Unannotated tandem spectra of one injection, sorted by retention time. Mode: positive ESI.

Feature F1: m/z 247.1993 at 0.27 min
# HIGH [>20%]
104.1053
# MID [5-20%]
247.1982
# LOW [<5%]
106.1102, 188.0898, 204.0604, 132.0959, 133.1007, 132.0296, 203.0090, 189.0654, 202.0459, 105.1026, 177.0616, 127.0378, 227.0225, 104.1369, 131.0892, 169.0734, 228.0374, 160.0768, 175.1146, 105.9737

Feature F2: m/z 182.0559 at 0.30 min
# HIGH [>20%]
182.0557
# MID [5-20%]
165.0517, 123.0421, 136.0730, 170.0178
# LOW [<5%]
136.9961, 160.0157, 162.0511, 161.9757, 128.0234, 148.0523, 150.9908, 142.9456, 90.9443, 164.0535

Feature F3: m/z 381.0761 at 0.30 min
# HIGH [>20%]
381.0742
# MID [5-20%]
379.1313, 116.0680, 175.1127, 220.1070, 147.0813, 219.0163, 283.0349, 274.0073, 95.0453
# LOW [<5%]
117.0672, 193.0640, 218.1142, 85.0246, 152.9832, 101.0174, 118.0553, 177.0463, 189.0160, 229.0813, 269.0347, 243.0878, 364.1208, 177.0119, 269.0031, 339.0944, 379.3559, 178.0602, 174.9894, 289.9682, 365.0178, 202.9885, 278.0709, 337.0316, 222.1286, 232.0586

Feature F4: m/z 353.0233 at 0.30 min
# HIGH [>20%]
116.0686, 351.1591, 177.0549, 175.1187, 353.0205
# MID [5-20%]
160.0747, 322.1210, 189.0403, 226.9969, 149.0560, 223.0446, 200.0460, 76.0373, 176.1258, 178.0609, 193.0716, 148.0544, 164.0486, 117.0782, 195.0466, 271.1227, 146.0565, 194.0759, 134.0581, 306.9921, 85.0278, 130.0471, 145.0480, 324.1316, 90.0460, 163.0344, 114.0527, 118.0353, 169.0343, 240.1471, 266.9940

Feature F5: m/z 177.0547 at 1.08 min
# HIGH [>20%]
177.0542, 145.0293
# MID [5-20%]
105.0333, 117.0347, 129.1012, 90.0432, 151.0212, 162.0314, 138.9875
# LOW [<5%]
150.0721, 175.1160, 147.0393, 158.1401, 163.9270, 95.0477, 106.0294, 146.0337, 159.9650, 172.9715, 158.9861, 131.9669

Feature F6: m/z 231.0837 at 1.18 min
# HIGH [>20%]
231.0842
# MID [5-20%]
181.9809, 86.0948, 212.1211, 207.9581, 162.9664

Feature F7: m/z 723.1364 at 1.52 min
# HIGH [>20%]
177.0541, 409.0753, 199.0356, 233.0254, 410.0818
# MID [5-20%]
178.0580, 234.0327, 411.0743, 193.0515, 337.0355, 145.0260, 179.0565, 338.0450, 635.0800, 147.0463, 279.0706, 322.0801, 315.0220, 332.1157, 646.1904, 118.0356, 534.0389, 164.1223, 406.0663, 217.0472, 270.1295, 298.0653, 527.0806, 311.0814, 406.1752, 613.0721, 319.2402, 394.9946, 251.0684, 617.0686, 178.9995

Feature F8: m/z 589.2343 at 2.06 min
# HIGH [>20%]
207.0617, 587.1279, 221.1244, 287.0540, 175.0334, 176.0722, 276.1188, 342.0713, 153.0179, 149.0792, 283.0606, 208.0841, 222.1385, 469.1804, 429.1752
# MID [5-20%]
230.0913, 387.1078, 225.0697, 148.0340, 215.0988, 351.1014, 527.0383, 462.1409, 191.0370, 177.0729, 193.0300, 569.1027, 587.2870, 318.1355, 379.0900, 133.0542, 148.0824, 272.1300, 476.0805, 85.0261, 232.0937

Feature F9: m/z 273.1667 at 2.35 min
# HIGH [>20%]
273.1693
# MID [5-20%]
133.0293, 269.0526, 226.0271, 263.0754, 270.0403
# LOW [<5%]
109.0255, 211.0666, 237.0330, 191.0242, 261.0598, 271.1445, 271.0717

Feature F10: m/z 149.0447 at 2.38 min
# HIGH [>20%]
131.0841, 133.0119, 105.0317

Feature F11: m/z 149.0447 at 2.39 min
# HIGH [>20%]
149.0455, 133.0139
# MID [5-20%]
123.0423, 93.0335

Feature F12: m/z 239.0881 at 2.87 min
# HIGH [>20%]
239.0854
# MID [5-20%]
219.5689, 133.1000

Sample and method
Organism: Citrus sinensis
Acquired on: maXis 4G
Study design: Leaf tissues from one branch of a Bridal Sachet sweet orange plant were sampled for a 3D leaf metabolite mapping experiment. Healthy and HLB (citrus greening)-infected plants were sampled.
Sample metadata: material: leaf; extract: ethanol (100%)
Dataset: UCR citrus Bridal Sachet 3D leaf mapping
